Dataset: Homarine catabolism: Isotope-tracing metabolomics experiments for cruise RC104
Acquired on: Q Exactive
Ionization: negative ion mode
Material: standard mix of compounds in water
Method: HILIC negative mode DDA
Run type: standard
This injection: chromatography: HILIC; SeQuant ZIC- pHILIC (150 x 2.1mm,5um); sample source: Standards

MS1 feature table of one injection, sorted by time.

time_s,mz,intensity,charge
145,74.993,8.8e4,-
145,150.066,8.1e4,-
145,110.035,7.3e4,-
145,124.050,6.8e4,-
145,135.066,6.7e4,-
145,108.055,6.4e4,-
145,130.040,6.1e4,-
145,138.066,5.8e4,-
145,95.024,5.6e4,-
145,96.055,4.3e4,-
145,97.039,4.3e4,-
145,209.043,3.9e4,-
145,134.071,3.9e4,-
145,146.071,3.8e4,-
145,113.034,3.7e4,-
145,74.023,2.4e4,-
145,188.092,2.2e4,-
146,319.140,7.2e4,-
146,212.237,4.4e4,-
146,76.990,2.5e4,-
148,101.012,1.5e4,-
149,140.964,4.3e4,-
149,296.082,4.2e4,-
150,116.958,2.7e4,-
150,160.006,1.9e4,-
150,334.896,1.7e4,-
150,211.787,1.0e4,-
151,359.078,2.2e4,-
151,93.017,1.8e4,-
151,151.039,1.6e4,-
151,215.082,1.4e4,-
151,101.980,1.4e4,-
152,107.933,2.3e4,-
152,272.018,2.1e4,-
152,211.066,1.4e4,-
152,182.931,1.3e4,-
154,246.930,2.2e4,-
154,337.330,1.1e4,-
155,180.957,3.4e4,-
155,116.047,2.3e4,-
155,156.942,1.9e4,-
155,170.081,1.8e4,-
155,127.896,1.7e4,-
155,160.953,1.3e4,-
155,138.940,1.2e4,-
156,228.070,2.1e4,-
156,157.051,2.0e4,-
156,164.034,1.8e4,-
156,203.056,1.2e4,-
156,312.901,1.1e4,-
156,165.019,1.0e4,-
157,212.026,1.8e4,-
157,99.925,1.7e4,-
157,310.878,1.4e4,-
158,211.280,4.3e4,-
158,61.010,1.4e4,-
158,212.123,1.2e4,-
160,250.036,1.6e4,-
160,96.959,1.6e4,-
160,61.005,1.1e4,-
161,212.131,3.2e4,-
162,61.017,8.4e4,-
162,61.115,3.2e4,-
163,111.019,1.6e4,-
163,157.011,1.3e4,-
163,147.019,1.1e4,-
165,117.927,3.7e4,-
165,131.035,3.2e4,-
165,159.067,2.3e4,-
165,66.008,2.2e4,-
165,149.046,1.6e4,-
165,211.786,1.2e4,-
166,323.007,1.7e4,-
166,77.968,1.0e4,-
168,127.050,3.0e4,-
168,281.248,2.6e4,-
168,294.179,1.6e4,-
168,115.004,1.2e4,-
170,61.036,3.2e4,-
170,285.073,2.1e4,-
170,119.060,1.1e4,-
170,157.086,1.0e4,-
171,125.899,2.3e4,-
171,452.171,1.2e4,-
173,126.031,4.6e4,-
173,483.173,4.4e4,-
173,212.132,2.7e4,-
174,171.066,1.8e4,-
174,76.987,1.7e4,-
174,132.019,1.6e4,-
174,111.044,1.5e4,-
174,123.019,1.2e4,-
175,212.018,2.9e4,-
175,279.057,1.7e4,-
175,132.867,1.3e4,-
176,126.032,3.1e4,-
176,104.042,2.3e4,-
176,114.935,1.6e4,-
176,302.099,1.4e4,-
177,242.086,5.0e4,-
177,325.065,4.4e4,-
177,277.059,4.4e4,-
177,211.280,4.0e4,-
177,61.003,2.4e4,-
177,212.026,2.0e4,-
177,307.055,1.9e4,-
177,114.933,1.7e4,-
179,305.082,4.3e4,-
179,61.007,1.4e4,-
180,303.057,4.2e4,-
180,321.009,2.2e4,-
180,170.996,1.7e4,-
180,61.026,1.7e4,-
180,121.040,1.1e4,-
182,146.024,2.0e4,-
182,162.066,1.8e4,-
184,154.086,5.3e4,-
184,135.035,1.3e4,-
185,369.029,1.5e4,-
185,95.984,1.4e4,-
185,103.027,1.3e4,-
185,277.144,1.2e4,-
187,212.237,3.7e4,-
187,215.082,2.0e4,-
187,171.102,1.9e4,-
187,211.067,1.4e4,-
187,115.006,1.1e4,-
190,157.050,4.5e4,-
190,310.878,1.7e4,-
190,211.786,1.5e4,-
192,61.036,3.6e4,-
192,212.026,2.0e4,-
192,101.980,1.7e4,-
192,110.023,1.1e4,-
194,146.096,2.0e4,-
194,83.013,1.2e4,-
194,94.037,1.1e4,-
194,101.034,1.1e4,-
194,185.154,1.0e4,-
195,90.008,2.1e4,-
195,171.067,1.9e4,-
195,146.071,1.4e4,-
195,160.014,1.3e4,-
195,175.062,1.3e4,-
195,133.040,1.0e4,-
196,113.060,6.6e4,1
196,105.045,4.4e4,-
196,272.018,1.6e4,-
198,211.280,4.5e4,-
198,123.019,1.1e4,-
199,212.238,1.7e4,-
199,138.940,1.5e4,-
199,144.056,1.1e4,-
199,145.086,1.1e4,-
199,198.954,9.5e3,-
202,203.056,1.3e4,-
203,136.051,6.9e4,-
203,121.051,5.7e4,-
203,66.008,3.5e4,-
203,148.051,3.5e4,-
203,97.065,2.8e4,-
203,135.067,2.0e4,-
203,177.077,1.7e4,-
203,162.066,1.5e4,-
203,152.046,1.1e4,-
203,115.006,1.1e4,-
203,222.157,1.0e4,-
204,337.331,1.3e4,-
204,87.007,1.3e4,-
205,312.011,1.5e4,-
205,182.931,1.0e4,-
207,141.000,8.5e4,-
207,211.280,4.4e4,-
208,185.045,6.8e4,-
208,107.049,1.8e4,-
208,205.071,1.7e4,-
208,158.955,1.6e4,-
208,63.991,1.1e4,-
210,93.016,1.8e4,-
210,297.153,1.3e4,-
211,61.026,2.0e4,-
211,170.081,1.6e4,-
211,474.286,1.3e4,-
211,116.079,1.0e4,-
212,143.107,5.5e4,-
214,74.992,5.2e4,-
215,141.055,2.4e4,-
216,61.017,8.4e4,-
216,211.912,5.0e4,-
216,235.953,9.5e3,-
217,65.997,3.3e4,-
217,113.034,1.6e4,-
217,211.067,1.1e4,-
219,251.098,2.4e4,-
220,211.279,4.6e4,-
220,61.026,1.4e4,-
220,185.154,9.9e3,-
221,212.055,8.6e4,-
221,111.055,4.1e4,-
221,186.078,2.2e4,-
